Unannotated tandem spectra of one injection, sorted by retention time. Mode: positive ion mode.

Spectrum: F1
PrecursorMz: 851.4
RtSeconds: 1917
peak_mz: [154.8, 203.0, 326.0, 340.9, 437.2, 438.2, 620.5, 769.2, 808.0, 813.0]
height: [25.49, 23.54, 23.03, 23.03, 100.00, 88.23, 25.49, 28.93, 24.02, 25.00]

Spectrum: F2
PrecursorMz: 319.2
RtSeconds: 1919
peak_mz: [126.4, 196.1, 240.9, 271.0, 275.2, 276.2, 276.2, 284.2, 308.9, 319.2]
height: [65.92, 62.50, 71.58, 70.46, 100.00, 60.21, 81.84, 61.38, 61.38, 95.46]

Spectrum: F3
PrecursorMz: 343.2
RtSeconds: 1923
peak_mz: [141.0, 278.1, 282.9, 302.9, 307.2, 309.2, 327.3, 331.4, 341.4, 343.2]
height: [22.28, 24.55, 23.63, 23.18, 22.28, 23.63, 23.63, 23.63, 49.10, 100.00]

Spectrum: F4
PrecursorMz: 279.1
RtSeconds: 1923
peak_mz: [135.1, 162.7, 166.9, 196.1, 199.9, 231.1, 236.1, 248.1, 256.1, 263.1]
height: [100.00, 55.08, 56.20, 55.08, 64.06, 77.54, 69.68, 57.32, 67.43, 56.20]

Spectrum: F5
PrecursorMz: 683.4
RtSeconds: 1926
peak_mz: [177.1, 205.1, 232.6, 299.2, 381.2, 506.5, 553.5, 623.0, 683.4, 683.6]
height: [29.69, 26.05, 28.49, 27.27, 24.85, 28.49, 30.30, 27.88, 100.00, 28.49]

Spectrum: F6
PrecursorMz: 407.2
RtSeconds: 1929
peak_mz: [79.0, 163.0, 217.2, 259.2, 272.2, 273.5, 290.1, 298.2, 374.0, 405.2]
height: [56.84, 66.31, 55.81, 68.41, 100.00, 50.54, 70.51, 50.54, 56.84, 53.66]

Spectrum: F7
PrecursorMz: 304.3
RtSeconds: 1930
peak_mz: [146.7, 150.1, 207.6, 228.1, 234.4, 244.1, 282.2, 291.2, 304.2, 304.3]
height: [35.21, 30.62, 37.26, 32.64, 30.10, 34.69, 30.10, 31.64, 30.10, 100.00]

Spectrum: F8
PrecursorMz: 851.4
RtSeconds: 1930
peak_mz: [342.2, 359.1, 424.2, 431.4, 435.1, 436.1, 437.2, 437.3, 438.4, 700.6]
height: [34.03, 27.08, 30.57, 31.93, 36.82, 28.47, 100.00, 31.25, 36.11, 36.11]

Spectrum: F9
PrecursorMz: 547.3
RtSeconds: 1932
peak_mz: [236.1, 313.6, 332.7, 458.9, 509.0, 509.5, 527.5, 537.0, 545.3, 547.3]
height: [57.42, 51.46, 52.49, 49.51, 52.49, 57.42, 61.38, 53.47, 59.42, 100.00]

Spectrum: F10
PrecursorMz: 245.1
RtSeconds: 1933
peak_mz: [160.0, 169.1, 178.1, 185.1, 194.1, 203.1, 212.1, 221.1, 227.1, 236.1]
height: [30.15, 42.58, 37.89, 23.49, 24.55, 22.42, 43.33, 20.91, 48.63, 100.00]

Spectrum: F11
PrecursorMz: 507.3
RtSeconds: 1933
peak_mz: [250.6, 390.4, 430.0, 436.5, 437.2, 438.2, 451.2, 459.5, 481.3, 507.3]
height: [30.91, 38.79, 33.94, 31.52, 61.82, 63.04, 33.94, 33.33, 32.13, 100.00]

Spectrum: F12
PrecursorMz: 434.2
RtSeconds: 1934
peak_mz: [147.0, 166.0, 233.1, 233.6, 300.1, 300.6, 301.1, 303.1, 367.2, 368.2]
height: [25.88, 21.68, 72.56, 32.52, 100.00, 35.40, 29.42, 31.64, 42.70, 21.90]

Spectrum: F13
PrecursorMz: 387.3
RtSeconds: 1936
peak_mz: [52.7, 109.1, 135.1, 227.1, 305.6, 324.5, 343.3, 357.2, 371.2, 387.3]
height: [18.15, 18.84, 16.10, 17.81, 16.78, 17.47, 17.13, 15.76, 18.15, 100.00]

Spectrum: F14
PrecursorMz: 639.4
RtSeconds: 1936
peak_mz: [138.5, 159.0, 166.0, 300.6, 367.1, 367.6, 368.7, 434.2, 608.9, 639.4]
height: [49.56, 47.78, 50.44, 49.56, 47.78, 59.28, 52.20, 100.00, 52.20, 92.04]

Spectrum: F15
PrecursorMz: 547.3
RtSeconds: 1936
peak_mz: [53.2, 59.4, 79.2, 370.0, 508.0, 516.3, 517.9, 526.5, 526.6, 547.4]
height: [86.67, 64.45, 61.13, 72.22, 96.68, 61.13, 61.13, 93.31, 64.45, 100.00]

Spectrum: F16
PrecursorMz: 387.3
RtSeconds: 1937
peak_mz: [136.7, 200.1, 219.6, 234.1, 234.1, 261.9, 279.1, 299.7, 358.7, 387.3]
height: [28.56, 24.89, 26.73, 27.20, 29.96, 25.81, 24.43, 25.34, 27.66, 100.00]

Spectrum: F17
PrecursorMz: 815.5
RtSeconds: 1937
peak_mz: [227.0, 452.0, 480.4, 640.2, 687.7, 710.2, 739.8, 744.2, 751.2, 815.5]
height: [49.05, 38.45, 43.26, 49.05, 38.45, 43.26, 48.07, 43.26, 43.26, 100.00]

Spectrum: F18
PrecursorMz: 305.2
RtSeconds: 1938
peak_mz: [121.0, 137.0, 153.0, 170.6, 171.0, 189.1, 216.6, 275.5, 305.2, 305.3]
height: [100.00, 68.30, 65.87, 69.54, 74.40, 71.97, 65.87, 73.21, 95.14, 64.68]

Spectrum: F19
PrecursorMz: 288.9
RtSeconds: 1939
peak_mz: [135.1, 148.3, 169.1, 170.6, 178.1, 220.1, 236.1, 245.1, 245.6, 263.4]
height: [35.11, 39.89, 43.46, 36.30, 48.80, 34.52, 100.00, 85.11, 32.74, 35.72]

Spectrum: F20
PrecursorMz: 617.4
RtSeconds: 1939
peak_mz: [124.6, 182.3, 198.9, 298.9, 453.2, 499.3, 542.2, 550.8, 607.9, 614.4]
height: [38.67, 37.33, 37.33, 33.33, 38.67, 36.67, 36.67, 42.68, 40.67, 100.00]

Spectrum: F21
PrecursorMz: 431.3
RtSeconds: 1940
peak_mz: [69.6, 175.0, 225.1, 233.1, 281.1, 300.1, 343.3, 367.1, 367.7, 431.3]
height: [35.45, 36.18, 43.26, 36.89, 39.01, 51.76, 38.31, 46.80, 39.01, 100.00]

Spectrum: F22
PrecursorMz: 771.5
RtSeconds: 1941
peak_mz: [227.2, 277.9, 318.8, 500.0, 588.4, 697.7, 734.2, 740.4, 745.6, 771.5]
height: [42.31, 42.31, 37.70, 45.39, 39.99, 36.16, 39.23, 40.77, 33.08, 100.00]

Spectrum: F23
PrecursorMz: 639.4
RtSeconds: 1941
peak_mz: [168.1, 213.0, 417.9, 428.5, 507.3, 553.3, 564.8, 569.4, 570.8, 639.4]
height: [51.42, 100.00, 33.81, 35.91, 32.40, 36.62, 32.40, 36.62, 35.91, 35.91]

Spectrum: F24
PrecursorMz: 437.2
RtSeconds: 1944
peak_mz: [215.1, 319.9, 341.3, 354.7, 367.9, 375.5, 386.2, 402.9, 434.8, 437.2]
height: [13.10, 13.32, 13.32, 12.88, 13.10, 12.23, 12.66, 14.62, 12.66, 100.00]

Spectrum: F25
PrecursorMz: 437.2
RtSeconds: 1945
peak_mz: [144.1, 146.0, 155.0, 175.6, 303.1, 353.2, 361.2, 394.5, 433.3, 437.2]
height: [15.84, 14.55, 15.59, 14.55, 17.66, 17.66, 14.03, 14.81, 16.37, 100.00]

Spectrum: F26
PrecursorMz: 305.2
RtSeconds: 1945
peak_mz: [45.4, 130.1, 149.1, 165.1, 227.8, 237.9, 244.7, 263.1, 305.2, 305.2]
height: [25.56, 31.25, 26.71, 25.56, 27.27, 30.10, 26.15, 29.54, 27.83, 100.00]

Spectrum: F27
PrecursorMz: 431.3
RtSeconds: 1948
peak_mz: [131.1, 208.0, 219.0, 289.4, 337.4, 339.3, 345.3, 359.9, 431.3, 431.3]
height: [44.68, 43.26, 43.97, 39.01, 39.01, 40.43, 42.55, 39.72, 100.00, 60.30]

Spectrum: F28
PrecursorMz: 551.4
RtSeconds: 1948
peak_mz: [296.7, 328.0, 458.9, 526.5, 527.0, 529.5, 532.3, 549.4, 551.3, 551.6]
height: [29.69, 29.10, 29.10, 52.10, 35.16, 30.30, 29.69, 66.06, 100.00, 50.93]

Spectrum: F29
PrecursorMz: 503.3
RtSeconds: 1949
peak_mz: [171.1, 180.0, 199.1, 211.2, 288.9, 437.2, 437.3, 486.8, 500.2, 503.3]
height: [36.79, 36.01, 39.99, 37.60, 41.60, 36.79, 52.00, 38.40, 41.60, 100.00]

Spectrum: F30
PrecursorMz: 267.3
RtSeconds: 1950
peak_mz: [103.5, 135.1, 151.1, 169.0, 178.1, 178.6, 212.6, 227.1, 236.1, 237.1]
height: [22.79, 22.79, 36.77, 31.25, 26.83, 23.54, 26.83, 63.23, 100.00, 38.23]

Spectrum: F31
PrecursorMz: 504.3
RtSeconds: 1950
peak_mz: [161.1, 321.2, 328.9, 339.2, 345.4, 429.4, 437.2, 438.8, 499.6, 504.3]
height: [64.70, 71.73, 61.16, 61.16, 84.68, 67.04, 89.37, 56.47, 56.47, 100.00]

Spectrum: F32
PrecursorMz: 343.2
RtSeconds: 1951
peak_mz: [58.5, 156.6, 160.1, 223.1, 260.6, 301.2, 340.2, 341.3, 343.2, 343.3]
height: [33.11, 33.11, 34.45, 33.76, 29.81, 35.77, 29.81, 38.40, 100.00, 31.13]

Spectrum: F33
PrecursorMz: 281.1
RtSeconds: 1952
peak_mz: [98.1, 149.0, 190.0, 198.0, 219.2, 222.9, 250.1, 253.9, 263.2, 279.1]
height: [43.31, 40.94, 41.72, 42.53, 46.46, 48.83, 40.94, 47.24, 40.16, 100.00]

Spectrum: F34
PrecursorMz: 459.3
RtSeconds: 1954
peak_mz: [147.0, 278.6, 314.6, 319.2, 361.4, 362.9, 398.3, 413.2, 457.3, 459.3]
height: [60.74, 70.90, 65.82, 59.47, 86.08, 63.28, 59.47, 100.00, 91.16, 73.44]

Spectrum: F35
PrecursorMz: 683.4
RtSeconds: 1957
peak_mz: [229.1, 245.1, 447.7, 507.8, 537.0, 654.7, 674.6, 680.4, 680.9, 683.4]
height: [25.46, 26.66, 27.27, 30.30, 30.30, 35.16, 31.52, 26.66, 38.79, 100.00]

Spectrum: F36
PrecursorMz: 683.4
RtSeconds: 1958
peak_mz: [146.1, 163.1, 374.2, 608.9, 611.7, 621.7, 632.2, 658.4, 663.0, 683.4]
height: [14.28, 13.15, 15.15, 14.00, 13.43, 13.43, 15.15, 17.71, 13.43, 100.00]

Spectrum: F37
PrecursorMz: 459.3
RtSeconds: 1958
peak_mz: [352.4, 356.2, 388.3, 396.0, 397.3, 431.8, 436.5, 437.3, 459.3, 459.3]
height: [49.05, 43.41, 48.12, 54.74, 44.34, 44.34, 42.46, 66.02, 100.00, 52.83]

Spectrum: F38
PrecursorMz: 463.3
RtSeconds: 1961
peak_mz: [169.1, 210.1, 388.8, 391.6, 400.0, 423.0, 424.4, 441.7, 463.3, 463.4]
height: [37.77, 40.75, 34.81, 34.81, 54.05, 39.26, 39.26, 42.97, 100.00, 40.75]

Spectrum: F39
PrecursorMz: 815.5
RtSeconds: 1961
peak_mz: [261.2, 302.0, 465.2, 510.8, 601.2, 747.2, 781.5, 786.0, 813.5, 815.5]
height: [23.60, 27.54, 25.85, 23.60, 26.98, 23.60, 23.60, 24.72, 26.42, 100.00]

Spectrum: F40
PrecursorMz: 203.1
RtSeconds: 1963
peak_mz: [136.6, 151.0, 162.1, 176.1, 178.1, 178.5, 187.6, 194.1, 196.1, 196.6]
height: [76.27, 73.78, 78.76, 81.30, 78.76, 85.01, 100.00, 97.51, 78.76, 81.30]

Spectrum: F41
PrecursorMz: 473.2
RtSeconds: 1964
peak_mz: [155.4, 204.9, 212.6, 223.1, 260.2, 360.8, 369.2, 436.5, 444.0, 473.2]
height: [57.91, 44.73, 50.88, 46.48, 57.03, 42.11, 50.88, 42.99, 45.61, 100.00]

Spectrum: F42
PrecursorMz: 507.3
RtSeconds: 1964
peak_mz: [274.1, 311.9, 469.2, 470.5, 472.3, 474.8, 497.3, 504.4, 507.3, 507.6]
height: [72.95, 59.47, 67.58, 60.79, 64.84, 75.68, 64.84, 63.53, 100.00, 79.74]

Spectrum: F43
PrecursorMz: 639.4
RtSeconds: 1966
peak_mz: [160.1, 199.1, 352.0, 361.5, 375.6, 453.7, 511.7, 543.5, 637.4, 639.4]
height: [26.90, 23.32, 25.12, 24.22, 21.97, 21.52, 21.97, 22.42, 33.18, 100.00]

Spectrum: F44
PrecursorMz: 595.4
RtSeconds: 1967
peak_mz: [124.1, 235.1, 246.2, 441.3, 469.2, 536.6, 570.1, 592.3, 595.3, 595.4]
height: [33.33, 31.45, 30.20, 33.96, 30.20, 40.26, 31.45, 32.08, 32.71, 100.00]

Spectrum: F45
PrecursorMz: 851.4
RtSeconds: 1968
peak_mz: [195.7, 437.2, 438.2, 439.2, 480.9, 502.8, 618.9, 688.7, 715.7, 784.0]
height: [8.70, 100.00, 31.08, 17.61, 10.65, 10.44, 8.91, 9.56, 9.78, 10.44]

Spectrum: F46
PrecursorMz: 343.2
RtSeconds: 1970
peak_mz: [119.1, 258.6, 283.1, 301.2, 305.2, 305.7, 323.2, 324.3, 325.0, 343.2]
height: [47.29, 43.41, 41.09, 37.21, 100.00, 45.73, 36.43, 38.77, 37.21, 63.57]

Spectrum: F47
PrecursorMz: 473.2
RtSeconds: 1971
peak_mz: [91.5, 121.0, 133.0, 211.1, 428.0, 432.3, 458.6, 471.3, 473.2, 473.4]
height: [29.74, 27.03, 26.49, 28.64, 28.64, 32.42, 27.56, 30.27, 100.00, 29.20]

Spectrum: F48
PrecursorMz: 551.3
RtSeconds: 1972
peak_mz: [116.0, 166.1, 236.6, 295.2, 301.7, 426.7, 510.0, 539.5, 551.3, 551.7]
height: [26.32, 25.78, 29.47, 25.78, 25.78, 33.69, 30.52, 28.42, 100.00, 27.91]

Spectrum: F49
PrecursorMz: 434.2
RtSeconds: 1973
peak_mz: [233.1, 233.6, 300.1, 300.1, 300.6, 303.1, 322.9, 338.9, 367.7, 432.3]
height: [100.00, 30.25, 58.98, 30.25, 30.76, 38.96, 30.76, 30.76, 32.30, 57.42]

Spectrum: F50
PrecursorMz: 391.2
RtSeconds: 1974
peak_mz: [225.9, 236.1, 247.1, 276.2, 321.2, 321.4, 325.0, 350.8, 381.2, 391.2]
height: [53.17, 70.26, 50.44, 54.93, 45.95, 52.25, 44.14, 45.04, 44.14, 100.00]

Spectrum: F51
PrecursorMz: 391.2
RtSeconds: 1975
peak_mz: [172.0, 189.2, 189.9, 227.6, 259.0, 282.9, 302.5, 330.9, 368.8, 391.2]
height: [34.94, 38.35, 35.62, 41.77, 36.99, 35.62, 37.67, 36.30, 63.04, 100.00]

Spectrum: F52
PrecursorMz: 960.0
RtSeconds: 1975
peak_mz: [391.2, 437.2, 723.1, 772.6, 823.5, 858.6, 876.6, 908.1, 960.0, 960.3]
height: [52.69, 43.02, 46.24, 62.35, 47.31, 59.13, 44.09, 45.17, 100.00, 45.17]

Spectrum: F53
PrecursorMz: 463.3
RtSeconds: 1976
peak_mz: [310.9, 331.2, 337.2, 351.9, 352.2, 390.2, 461.4, 461.6, 463.3, 463.3]
height: [31.62, 34.57, 34.57, 30.15, 28.69, 29.42, 54.39, 35.30, 99.27, 100.00]

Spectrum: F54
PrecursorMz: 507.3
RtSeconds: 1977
peak_mz: [199.1, 329.2, 411.0, 437.2, 458.1, 464.0, 504.6, 507.3, 507.6, 507.6]
height: [36.06, 34.69, 35.38, 36.74, 38.09, 40.14, 36.74, 100.00, 40.82, 56.45]

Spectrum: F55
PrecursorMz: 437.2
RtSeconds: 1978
peak_mz: [139.0, 212.1, 214.9, 280.2, 346.7, 355.2, 369.2, 435.2, 437.2, 437.2]
height: [8.88, 8.45, 9.31, 8.45, 9.31, 9.74, 8.45, 11.60, 100.00, 11.89]

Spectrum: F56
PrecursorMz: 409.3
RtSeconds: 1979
peak_mz: [131.0, 156.1, 275.2, 316.8, 318.8, 324.3, 332.2, 380.1, 407.2, 409.3]
height: [45.95, 48.66, 56.74, 56.74, 48.66, 50.44, 52.25, 45.95, 47.75, 100.00]

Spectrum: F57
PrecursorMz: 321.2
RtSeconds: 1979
peak_mz: [134.9, 212.1, 212.9, 267.2, 276.2, 283.1, 302.7, 319.2, 319.2, 321.2]
height: [32.57, 36.01, 48.00, 31.42, 36.01, 36.01, 32.57, 36.57, 52.00, 100.00]

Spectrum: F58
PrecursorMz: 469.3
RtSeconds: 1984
peak_mz: [217.1, 271.1, 316.1, 369.3, 403.9, 423.8, 430.0, 469.3, 469.4, 469.6]
height: [64.94, 69.09, 52.59, 47.41, 59.81, 58.74, 55.66, 100.00, 51.56, 47.41]

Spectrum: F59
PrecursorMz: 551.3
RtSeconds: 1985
peak_mz: [130.1, 253.1, 322.1, 415.8, 499.0, 507.5, 526.5, 548.3, 548.8, 551.3]
height: [29.49, 25.49, 31.01, 25.49, 32.50, 27.00, 25.49, 28.49, 39.99, 100.00]

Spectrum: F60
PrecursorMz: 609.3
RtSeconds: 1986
peak_mz: [175.1, 176.9, 255.9, 321.0, 336.9, 404.8, 440.4, 529.3, 607.4, 609.3]
height: [43.53, 58.35, 50.93, 43.53, 50.93, 48.14, 50.00, 50.93, 100.00, 65.72]

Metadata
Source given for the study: mouse
Instrument: maXis
Study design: Mass spectrometry of mouse samples from a maternal immune stimulation model of autism. Samples cover feces, intestine, cecum, brain and serum, plus plant feed and control runs.
Dataset: Autism MIA mouse model 20140808
MassIVE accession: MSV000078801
